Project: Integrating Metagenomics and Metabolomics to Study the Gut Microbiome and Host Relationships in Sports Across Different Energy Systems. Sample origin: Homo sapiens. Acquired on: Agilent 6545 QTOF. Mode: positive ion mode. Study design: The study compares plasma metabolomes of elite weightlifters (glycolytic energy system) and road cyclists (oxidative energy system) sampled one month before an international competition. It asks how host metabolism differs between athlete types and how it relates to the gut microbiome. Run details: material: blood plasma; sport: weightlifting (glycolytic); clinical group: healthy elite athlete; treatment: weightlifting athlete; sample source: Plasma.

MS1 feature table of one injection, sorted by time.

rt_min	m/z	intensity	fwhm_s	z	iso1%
16.42	767.537	3.8e3	17	-	-
16.42	177.112	2.1e3	45	-	-
16.42	779.579	1.8e3	30	-	-
16.42	675.509	1.4e3	9	-	-
16.43	1052.768	4.3e3	5	-	-
16.43	850.252	3.8e3	13	1	76
16.43	526.887	3.3e3	5	2	86
16.43	372.294	3.0e3	8	-	-
16.43	758.337	1.7e3	8	-	-
16.45	436.365	6.0e3	5	-	-
16.45	419.336	2.2e3	5	-	-
16.45	768.496	2.2e3	17	-	-
16.45	816.648	1.6e3	10	-	-
16.45	816.701	1.5e3	11	-	-
16.47	298.365	3.2e3	6	-	-
16.47	800.670	2.8e3	139	-	-
16.47	782.061	2.0e3	7	-	-
16.47	866.499	1.6e3	10	-	-
16.48	1008.742	4.0e3	5	1	57
16.50	748.530	3.6e3	71	-	-
16.50	504.876	3.3e3	5	2	78
16.50	565.568	2.9e3	39	-	-
16.50	816.633	2.3e3	12	-	-
16.50	993.752	2.2e3	55	-	-
16.50	520.412	1.7e3	4	-	-
16.50	699.595	1.7e3	9	-	-
16.52	495.406	8.1e3	4	-	-
16.52	517.387	6.5e3	5	-	-
16.52	610.505	3.6e3	10	-	-
16.52	97.102	2.9e3	15	-	-
16.52	95.086	2.8e3	40	-	-
16.52	765.555	2.2e3	12	-	-
16.52	85.101	1.9e3	23	-	-
16.52	543.430	1.9e3	31	-	-
16.52	725.609	1.7e3	18	-	-
16.53	267.270	6.7e3	4	-	-
16.53	521.421	6.0e3	11	1	37
16.53	341.361	5.7e3	6	-	-
16.53	491.376	5.5e3	5	-	-
16.53	441.298	5.4e3	6	-	-
16.53	964.715	4.8e3	5	-	-
16.53	360.363	4.0e3	134	-	-
16.53	828.606	3.8e3	26	-	-
16.53	618.479	3.3e3	8	-	-
16.53	589.446	3.3e3	9	-	-
16.53	482.861	3.1e3	6	2	82
16.53	360.323	2.3e3	7	-	-
16.53	405.373	2.3e3	26	-	-
16.53	549.452	2.3e3	32	-	-
16.53	81.070	2.1e3	14	-	-
16.53	633.468	2.1e3	12	-	-
16.53	293.175	1.9e3	7	-	-
16.53	422.304	1.8e3	8	-	-
16.53	825.655	1.8e3	46	-	-
16.53	545.419	1.7e3	7	-	-
16.55	747.608	5.2e3	177	1	48
16.55	447.347	2.9e3	36	-	-
16.55	720.589	2.8e3	115	-	-
16.55	587.513	2.2e3	7	-	-
16.55	637.503	1.9e3	6	-	-
16.55	667.639	1.8e3	5	-	-
16.55	796.737	1.7e3	39	-	-
16.55	384.348	1.7e3	23	-	-
16.55	850.604	1.6e3	10	-	-
16.55	738.545	1.5e3	10	-	-
16.57	752.561	5.5e3	89	1	45
16.57	743.611	2.4e3	25	-	-
16.57	837.672	1.5e3	16	-	-
16.58	822.634	5.4e3	176	1	60
16.58	547.521	5.3e3	9	1	47
16.58	920.690	4.3e3	5	1	71
16.58	279.093	3.3e3	42	-	-
16.58	920.468	2.3e3	88	-	-
16.58	256.300	2.0e3	21	-	-
16.58	340.393	2.0e3	16	-	-
16.58	133.101	2.0e3	16	-	-
16.58	435.368	1.5e3	9	-	-
16.60	505.425	7.3e3	5	1	37
16.60	692.622	3.2e3	10	-	-
16.60	636.594	3.1e3	10	-	-
16.60	547.434	2.5e3	14	-	-
16.60	263.238	2.4e3	9	-	-
16.60	870.651	2.1e3	20	-	-
16.60	842.610	1.8e3	8	-	-
16.61	821.623	4.7e3	131	-	-
16.61	304.227	4.2e3	6	-	-
16.61	360.290	3.7e3	4	-	-
16.61	184.087	3.5e3	11	-	-
16.61	452.395	3.3e3	16	-	-
16.61	210.186	3.2e3	4	-	-
16.61	295.228	2.7e3	16	-	-
16.61	800.581	2.4e3	20	-	-
16.61	107.086	2.2e3	16	-	-
16.61	533.458	1.8e3	6	-	-
16.63	685.204	6.4e3	39	1	67
16.63	284.332	6.2e3	141	-	-
16.63	876.663	6.2e3	6	1	61
16.63	553.392	5.3e3	12	1	39
16.63	281.051	3.6e3	11	-	-
16.63	356.071	2.8e3	7	-	-
16.63	532.438	1.8e3	10	-	-
16.63	540.445	1.6e3	11	-	-
16.63	853.954	1.4e3	5	-	-
16.63	556.441	1.3e3	9	-	-
16.65	457.350	2.3e3	11	-	-
16.65	628.511	2.3e3	7	-	-
16.65	802.590	2.1e3	8	-	-
16.65	865.526	1.8e3	82	-	-
16.65	756.655	1.6e3	5	-	-
16.66	674.505	3.8e3	65	-	-
16.66	816.624	2.3e3	7	-	-
16.68	121.029	3.2e3	23	-	-
16.68	924.271	2.5e3	19	-	-
16.68	719.576	1.8e3	14	-	-
16.68	572.437	1.6e3	10	-	-
16.68	422.304	1.4e3	7	-	-
16.70	445.120	5.0e3	4	-	-
16.70	425.364	4.9e3	21	1	38
16.70	149.036	3.9e3	30	-	-
16.70	149.046	3.1e3	23	-	-
16.70	925.271	2.7e3	15	1	87
16.70	429.089	2.6e3	7	-	-
16.70	298.380	2.3e3	87	-	-
16.70	706.537	1.9e3	9	-	-
16.70	898.612	1.4e3	9	-	-
16.71	521.421	8.2e3	6	-	-
16.71	751.569	6.2e3	36	-	-
16.71	223.064	6.0e3	6	-	-
16.71	327.382	3.7e3	131	-	-
16.71	349.295	1.6e3	9	-	-
16.71	740.639	1.5e3	9	-	-
16.71	419.353	1.5e3	10	-	-
16.73	776.579	4.5e3	69	-	-
16.73	826.625	3.2e3	31	1	67
16.73	862.789	2.1e3	13	-	-
16.73	212.238	1.9e3	7	-	-
16.73	105.070	1.9e3	8	-	-
16.73	281.212	1.8e3	6	-	-
16.73	742.652	1.4e3	7	-	-
16.75	753.575	2.2e3	15	-	-
16.75	149.058	2.1e3	17	-	-
16.75	503.377	1.7e3	13	-	-
16.76	630.480	4.7e3	116	1	41
16.76	155.070	3.5e3	23	-	-
16.76	773.656	2.8e3	14	-	-
16.76	637.452	2.4e3	4	-	-
16.76	749.539	2.4e3	41	-	-
16.78	654.605	5.5e3	10	1	44
16.78	828.603	2.5e3	6	-	-
16.78	435.348	2.3e3	9	-	-
16.78	633.465	2.3e3	5	-	-
16.78	139.112	2.0e3	10	-	-
16.78	902.678	1.9e3	5	-	-
16.80	251.201	5.3e3	4	-	-
16.80	591.430	2.9e3	21	-	-
16.80	794.680	2.7e3	5	-	-
16.80	771.643	1.9e3	10	-	-
16.80	575.499	1.7e3	10	-	-
16.80	815.581	1.6e3	8	-	-
16.80	119.085	1.6e3	8	-	-
16.80	635.483	1.5e3	11	-	-
16.81	747.574	6.5e3	110	-	-
16.81	496.421	6.1e3	10	-	-
16.81	896.452	5.6e3	108	-	-
16.81	497.423	4.1e3	11	1	38
16.81	524.443	3.3e3	12	-	-
16.81	789.561	3.1e3	22	-	-
16.81	506.429	2.2e3	9	-	-
16.81	280.236	1.8e3	6	-	-
16.81	431.393	1.5e3	7	-	-
16.83	547.403	4.2e3	43	-	-
16.83	502.374	4.1e3	167	-	-
16.83	327.253	3.0e3	7	-	-
16.83	522.426	2.9e3	13	-	-
16.83	501.377	2.7e3	9	-	-
16.83	615.487	2.2e3	17	-	-
16.83	547.519	2.2e3	6	-	-
16.83	702.414	2.1e3	22	-	-
16.83	999.290	2.1e3	20	-	-
16.83	305.139	1.8e3	8	-	-
16.83	818.511	1.7e3	20	-	-
16.83	531.444	1.5e3	5	-	-
16.85	684.204	7.8e3	46	-	-
16.85	709.516	7.6e3	21	-	-
16.85	637.502	5.9e3	9	1	44
16.85	682.489	4.7e3	29	-	-
16.85	488.395	3.9e3	7	-	-
16.85	858.649	3.9e3	7	-	-
16.85	615.518	3.7e3	5	-	-
16.85	826.611	2.2e3	5	-	-
16.85	700.602	2.1e3	16	-	-
16.86	764.595	4.8e3	68	-	-
16.86	391.355	3.1e3	18	-	-
16.86	543.402	2.8e3	51	-	-
16.86	393.321	2.3e3	25	-	-
16.86	1067.647	2.0e3	13	-	-
16.86	763.518	1.9e3	5	-	-
16.86	850.607	1.9e3	21	-	-
16.86	825.656	1.9e3	14	-	-
16.86	825.483	1.7e3	9	-	-
16.88	850.251	4.1e3	11	1	81
16.88	271.320	3.2e3	114	-	-
16.88	823.631	2.9e3	5	-	-
16.88	111.117	1.8e3	11	-	-
16.90	283.264	3.2e3	51	-	-
16.90	265.253	2.8e3	4	-	-
16.90	992.749	2.7e3	73	-	-
16.90	998.289	2.4e3	23	-	-
16.90	823.606	2.4e3	20	-	-
16.90	97.101	2.3e3	7	-	-
16.90	802.576	2.3e3	8	-	-
16.90	304.333	1.7e3	8	-	-
16.90	899.470	1.6e3	11	-	-
16.90	791.624	1.6e3	12	-	-
16.90	722.557	1.5e3	11	-	-
16.91	607.393	5.4e3	31	-	-
16.91	840.486	5.3e3	86	-	-
16.91	542.427	4.5e3	92	-	-
16.91	671.469	3.7e3	11	-	-
16.91	608.395	3.5e3	21	-	-
16.91	897.455	3.3e3	103	-	-
16.91	299.258	2.8e3	9	-	-
16.91	69.070	2.2e3	32	-	-
16.91	754.589	1.6e3	8	-	-
16.91	924.484	1.6e3	8	-	-
16.93	701.411	4.4e3	25	-	-
16.93	586.452	4.3e3	108	1	47
16.93	748.578	3.4e3	97	-	-
16.93	434.361	2.7e3	5	-	-
16.93	869.299	2.6e3	30	-	-
16.93	932.507	2.6e3	76	1	75
16.93	607.434	2.4e3	10	-	-
16.93	81.070	2.2e3	11	-	-
16.93	1046.794	2.1e3	12	-	-
16.93	717.590	2.0e3	14	-	-
16.93	1000.287	1.9e3	20	-	-
16.93	885.511	1.8e3	25	-	-
16.93	858.546	1.6e3	21	-	-
16.94	647.343	2.3e3	6	-	-
16.94	910.520	1.9e3	19	-	-
16.94	851.501	1.9e3	31	-	-
16.94	610.505	1.8e3	11	-	-
16.96	540.448	6.5e3	10	-	-
16.96	832.633	4.4e3	6	-	-
16.96	107.049	3.7e3	25	-	-
16.96	584.425	3.1e3	4	-	-
16.96	507.428	2.9e3	4	-	-
16.96	694.498	2.9e3	24	-	-
16.96	710.519	2.7e3	19	-	-
16.96	902.463	2.6e3	39	-	-
16.96	821.647	2.2e3	7	-	-
16.96	233.153	2.1e3	9	-	-
16.96	599.465	2.1e3	10	-	-
16.96	779.575	1.8e3	5	-	-
16.98	726.571	7.2e3	7	-	-
16.98	463.400	5.2e3	6	-	-
16.98	563.429	4.0e3	17	-	-
16.98	333.335	4.0e3	83	-	-
16.98	949.469	3.6e3	68	-	-
16.98	721.506	1.7e3	8	-	-
16.99	436.400	7.0e3	5	-	-
16.99	299.351	6.1e3	96	-	-
16.99	547.435	4.8e3	6	-	-
16.99	163.112	3.2e3	13	-	-
16.99	545.411	2.4e3	13	-	-
16.99	631.435	1.9e3	8	-	-
16.99	576.498	1.7e3	14	-	-
17.01	584.474	6.6e3	6	1	34
17.01	305.304	5.6e3	131	-	-
17.01	738.572	3.7e3	19	-	-
17.01	541.367	3.4e3	16	-	-
17.01	688.501	3.3e3	7	-	-
17.01	693.457	3.2e3	4	-	-
17.01	402.359	2.6e3	69	-	-
17.01	212.237	2.0e3	18	-	-
17.01	525.393	2.0e3	8	-	-
17.01	719.537	2.0e3	37	-	-
17.01	441.355	1.9e3	4	-	-
17.01	107.085	1.9e3	9	-	-
17.01	548.468	1.8e3	7	-	-
17.01	879.475	1.5e3	6	-	-
17.03	613.183	5.4e3	20	1	55
17.03	841.489	3.7e3	93	-	-
17.03	696.614	3.4e3	4	-	-
17.03	577.127	2.6e3	25	-	-
17.03	695.505	2.4e3	25	-	-
17.03	753.564	1.7e3	9	-	-
17.04	177.055	6.6e3	18	-	-
17.04	277.217	2.5e3	42	-	-
17.04	884.612	2.4e3	5	-	-
17.04	868.630	2.3e3	39	-	-
17.04	804.708	1.9e3	6	-	-
17.04	631.483	1.9e3	38	-	-
17.06	391.358	7.0e3	8	-	-
17.06	862.627	6.9e3	9	1	64
17.06	565.405	6.9e3	7	-	-
17.06	405.374	6.7e3	7	1	33
17.06	564.397	4.9e3	4	-	-
17.06	338.378	4.8e3	24	-	-
17.06	549.410	3.9e3	6	-	-
17.06	694.546	3.3e3	19	-	-
17.06	699.597	2.8e3	56	-	-
17.06	640.586	2.5e3	9	-	-
17.06	691.368	2.4e3	5	-	-
17.06	133.101	2.2e3	8	-	-
17.06	332.351	2.0e3	14	-	-
17.06	796.739	2.0e3	12	-	-
17.06	431.391	1.7e3	6	-	-
17.06	578.127	1.6e3	5	-	-
17.08	435.348	8.0e3	11	-	-
17.08	949.228	2.9e3	61	-	-
17.08	149.059	2.8e3	27	-	-
17.08	613.518	2.7e3	10	-	-
17.08	139.112	2.3e3	18	-	-
17.08	729.704	1.6e3	8	-	-
17.11	241.098	7.6e3	4	-	-
17.11	295.108	7.2e3	5	-	-
17.11	631.166	5.5e3	4	-	-
17.11	605.237	5.1e3	4	-	-
17.11	970.740	4.5e3	69	2	119
17.11	606.243	4.3e3	4	-	-
17.11	454.374	3.6e3	82	-	-
17.11	672.527	3.5e3	12	-	-
17.11	637.159	3.0e3	5	-	-
17.11	227.119	2.9e3	4	-	-
17.11	854.289	2.6e3	24	-	-
17.11	642.155	2.4e3	4	-	-
17.13	297.243	4.5e3	18	-	-
17.13	628.501	4.1e3	9	1	56
17.13	580.501	3.3e3	51	-	-
17.13	421.369	2.5e3	6	-	-
17.13	315.254	2.3e3	4	-	-
17.13	842.494	2.0e3	50	-	-
17.13	304.333	1.8e3	27	-	-
17.14	489.416	4.6e3	5	-	-
17.14	511.397	2.8e3	4	-	-
17.14	740.641	1.9e3	24	-	-
17.16	523.437	7.3e3	7	-	-
17.16	445.390	6.7e3	5	-	-
17.16	462.416	6.4e3	6	-	-
17.16	971.745	3.4e3	76	-	-
17.16	546.421	3.3e3	10	-	-
17.16	774.631	3.3e3	10	-	-
17.16	1072.308	3.0e3	56	-	-
17.16	769.720	2.4e3	24	-	-
17.16	102.091	2.3e3	41	-	-
17.16	538.540	2.3e3	20	-	-
17.16	717.562	2.3e3	9	-	-
17.16	564.431	2.3e3	11	-	-
17.16	848.648	1.9e3	17	-	-
17.16	543.432	1.6e3	9	-	-
17.18	593.477	8.2e3	16	-	-
17.18	757.620	7.8e3	62	-	-
17.18	597.450	7.7e3	11	1	51
17.18	557.458	6.8e3	8	1	47
17.18	948.467	6.3e3	64	-	-
17.18	832.637	5.1e3	13	1	68
17.18	545.418	4.9e3	9	-	-
17.18	826.539	4.7e3	8	1	56
17.18	711.542	4.4e3	25	1	60
17.18	553.484	4.1e3	5	-	-
17.18	401.364	4.0e3	7	-	-
17.18	467.372	3.4e3	4	-	-
17.18	752.521	3.3e3	19	-	-
17.18	740.557	3.2e3	27	-	-
17.18	221.085	2.9e3	57	-	-
17.18	403.359	2.9e3	21	-	-
17.18	549.452	2.6e3	34	-	-
17.18	849.776	2.5e3	72	-	-
17.18	771.644	2.5e3	8	-	-
17.18	825.562	2.4e3	15	-	-
17.18	383.331	2.4e3	12	-	-
17.18	815.576	2.3e3	12	-	-
17.18	728.554	2.2e3	13	-	-
17.18	600.469	2.2e3	46	-	-
17.18	753.584	2.2e3	10	-	-
17.18	851.790	2.1e3	37	-	-
17.18	850.665	2.0e3	23	-	-
17.18	580.433	2.0e3	13	-	-
17.18	910.520	1.9e3	20	-	-
17.18	818.512	1.9e3	6	-	-
17.18	812.738	1.7e3	7	-	-
17.18	829.611	1.7e3	6	-	-
17.19	888.803	5.5e3	49	1	72
17.19	691.566	5.0e3	34	-	-
17.19	564.398	4.0e3	5	-	-
17.19	723.510	3.6e3	105	-	-
17.19	774.549	2.8e3	15	-	-
17.19	822.755	2.8e3	74	-	-
17.19	791.631	2.6e3	9	-	-
17.19	107.086	2.5e3	11	-	-
17.19	860.618	2.4e3	19	-	-
17.19	626.218	2.3e3	5	-	-
17.19	794.512	2.3e3	8	-	-
17.19	859.604	2.2e3	20	-	-
17.19	930.491	2.1e3	18	-	-
17.19	723.540	2.0e3	12	-	-
17.19	590.453	1.9e3	14	-	-
17.19	531.442	1.7e3	10	-	-
17.21	728.524	5.6e3	29	1	47
